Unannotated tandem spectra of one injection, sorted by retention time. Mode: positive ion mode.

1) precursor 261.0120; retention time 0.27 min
- Minor, <10%: 146.0683 / 154.9714 / 202.0840
- Moderate, 10-50%: 82.9449 / 145.0661 / 203.0532
- Major, >50%: 80.9478

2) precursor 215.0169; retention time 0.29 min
- Minor, <10%: 83.0224 / 98.1034 / 100.0466 / 157.1244 / 171.0379 / 198.0801 / 199.1196
- Moderate, 10-50%: 143.9959 / 193.0043
- Major, >50%: 215.0153

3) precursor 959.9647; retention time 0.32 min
- Moderate, 10-50%: 135.0013 / 239.0969 / 299.0580 / 320.9252 / 400.9097 / 498.5089 / 623.0076 / 922.0314
- Major, >50%: 957.9947 / 959.9704

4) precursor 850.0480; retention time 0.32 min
- Minor, <10%: 227.9292 / 228.9080 / 245.9416 / 266.9226 / 675.9795 / 695.9938
- Moderate, 10-50%: 451.9550 / 808.9990 / 850.0473
- Major, >50%: 808.0020

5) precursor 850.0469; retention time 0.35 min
- Minor, <10%: 299.9277
- Moderate, 10-50%: 675.9833 / 809.0044 / 850.0402
- Major, >50%: 808.0031

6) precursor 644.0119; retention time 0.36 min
- Minor, <10%: 218.8474 / 238.9434 / 273.0027 / 335.1495 / 533.9285 / 543.9286 / 553.0356 / 642.2659
- Moderate, 10-50%: 352.9182
- Major, >50%: 644.0110

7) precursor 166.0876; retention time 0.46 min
- Minor, <10%: 118.9418 / 119.0316 / 125.0838 / 147.0328
- Moderate, 10-50%: 84.9576 / 125.9867 / 143.9989 / 148.9758 / 166.0889
- Major, >50%: 120.0812

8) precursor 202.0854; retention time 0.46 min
- Moderate, 10-50%: 97.9698 / 136.9526 / 158.1111 / 159.9731 / 172.0434 / 177.9819 / 185.1649
- Major, >50%: 118.9406 / 141.9606 / 145.0654

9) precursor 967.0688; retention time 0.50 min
- Minor, <10%: 360.9492 / 504.8209 / 922.0939
- Moderate, 10-50%: 525.9449 / 568.7234 / 677.9862 / 700.8284 / 790.0265 / 923.0137
- Major, >50%: 922.0211

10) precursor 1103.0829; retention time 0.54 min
- Minor, <10%: 165.0645 / 185.0857 / 188.0644 / 789.9816
- Moderate, 10-50%: 182.0786 / 183.0869 / 565.9572 / 923.0167 / 943.9905
- Major, >50%: 922.0085

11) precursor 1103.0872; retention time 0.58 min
- Minor, <10%: 183.0638 / 278.1790 / 341.9443 / 789.9964 / 924.0129
- Moderate, 10-50%: 182.0834 / 677.9767 / 923.0064 / 944.0157
- Major, >50%: 922.0098

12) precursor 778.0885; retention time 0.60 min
- Moderate, 10-50%: 245.0120 / 328.9495 / 531.8561 / 561.9566 / 646.0168 / 685.9517 / 711.0285 / 734.7022 / 736.0357
- Major, >50%: 693.9926

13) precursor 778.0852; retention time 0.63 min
- Moderate, 10-50%: 215.9650 / 216.9520 / 225.9305 / 306.8478 / 398.9398 / 445.1192 / 571.9540 / 736.0381 / 778.0793
- Major, >50%: 693.9859

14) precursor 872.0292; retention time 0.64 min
- Moderate, 10-50%: 273.8349 / 326.8700 / 448.9008 / 528.7841 / 605.6215 / 678.2474 / 751.1993 / 752.9102 / 829.9812
- Major, >50%: 872.0385

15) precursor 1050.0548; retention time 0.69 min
- Minor, <10%: 126.0907 / 130.0580 / 155.9831 / 737.7001 / 922.2591
- Moderate, 10-50%: 259.9479 / 922.0163 / 943.9840 / 1005.9467
- Major, >50%: 129.0531

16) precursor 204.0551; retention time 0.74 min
- Moderate, 10-50%: 101.0035 / 125.9876 / 139.0059 / 145.0187 / 146.0635 / 161.0154 / 176.9946
- Major, >50%: 84.9600 / 163.0269 / 181.0390

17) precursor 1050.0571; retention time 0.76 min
- Minor, <10%: 489.2966 / 510.5905 / 710.7327 / 1006.9827
- Moderate, 10-50%: 240.0666 / 413.9294 / 588.1461 / 943.9937 / 1005.9666
- Major, >50%: 129.0531

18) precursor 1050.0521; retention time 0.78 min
- Minor, <10%: 226.0406 / 341.2355 / 1006.6151
- Moderate, 10-50%: 204.9799 / 922.0360 / 1005.9210 / 1005.9631 / 1029.9225 / 1048.0389
- Major, >50%: 129.0528

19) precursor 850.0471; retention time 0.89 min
- Minor, <10%: 175.9897 / 227.9281 / 299.9337 / 431.9441 / 675.9430 / 675.9839 / 810.0124
- Moderate, 10-50%: 809.0021 / 850.0486
- Major, >50%: 808.0026

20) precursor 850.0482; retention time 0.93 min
- Minor, <10%: 227.9303 / 675.9689
- Moderate, 10-50%: 809.0049 / 850.0496
- Major, >50%: 808.0018

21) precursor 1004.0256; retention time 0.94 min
- Minor, <10%: 157.0679 / 319.9380 / 921.9243 / 922.0105 / 944.0695 / 946.0193
- Moderate, 10-50%: 410.8799 / 455.8026 / 945.0041
- Major, >50%: 943.9937

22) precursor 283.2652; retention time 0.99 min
- Moderate, 10-50%: 83.0846 / 97.0996 / 151.1453 / 152.0536 / 166.0024 / 187.9476 / 223.9907 / 265.2498 / 266.2103
- Major, >50%: 283.2651

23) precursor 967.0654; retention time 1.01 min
- Moderate, 10-50%: 229.9287 / 250.9251 / 320.0456 / 321.9248 / 413.8775 / 654.7620 / 677.9982 / 922.9975 / 952.4731
- Major, >50%: 922.0019

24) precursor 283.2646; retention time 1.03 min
- Moderate, 10-50%: 83.0821 / 108.0883 / 149.1274 / 170.1605 / 184.9700 / 224.0647 / 243.0877 / 247.2430 / 266.2485
- Major, >50%: 283.2663

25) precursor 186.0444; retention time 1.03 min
- Moderate, 10-50%: 97.9708 / 109.0663 / 116.9520 / 116.9683 / 122.1062 / 125.9866 / 143.9925 / 163.0260 / 177.0052
- Major, >50%: 84.9602

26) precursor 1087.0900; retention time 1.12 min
- Minor, <10%: 229.9236 / 943.9963 / 978.9543
- Moderate, 10-50%: 120.0806 / 166.0888 / 167.0901 / 339.9008 / 383.9474 / 923.0245
- Major, >50%: 922.0092

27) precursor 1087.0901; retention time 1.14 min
- Minor, <10%: 120.0791 / 165.0546 / 168.0917 / 244.8495 / 433.9480
- Moderate, 10-50%: 166.0858 / 321.9276 / 789.9810 / 923.0205
- Major, >50%: 922.0126

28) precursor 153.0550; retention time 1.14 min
- Minor, <10%: 81.0345 / 97.0066 / 106.9911 / 107.0818 / 136.9315
- Moderate, 10-50%: 93.0344 / 130.0539 / 135.0782 / 136.0417
- Major, >50%: 153.0524

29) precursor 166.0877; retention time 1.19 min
- Minor, <10%: 84.9607 / 121.0850 / 125.0884 / 125.9864 / 143.9982 / 162.0069
- Major, >50%: 120.0813 / 166.0881

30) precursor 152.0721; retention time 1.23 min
- Minor, <10%: 110.0599 / 118.9702 / 121.0633
- Moderate, 10-50%: 75.9912 / 106.9938 / 125.0102 / 133.9300 / 134.9421 / 136.0320
- Major, >50%: 152.0701

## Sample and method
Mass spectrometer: maXis 4G
Study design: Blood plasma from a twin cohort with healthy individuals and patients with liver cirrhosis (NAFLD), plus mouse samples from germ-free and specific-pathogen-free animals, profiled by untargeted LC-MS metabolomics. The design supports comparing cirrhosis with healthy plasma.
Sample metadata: run type: blank
Data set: Nobel twin study blood plasma
Repository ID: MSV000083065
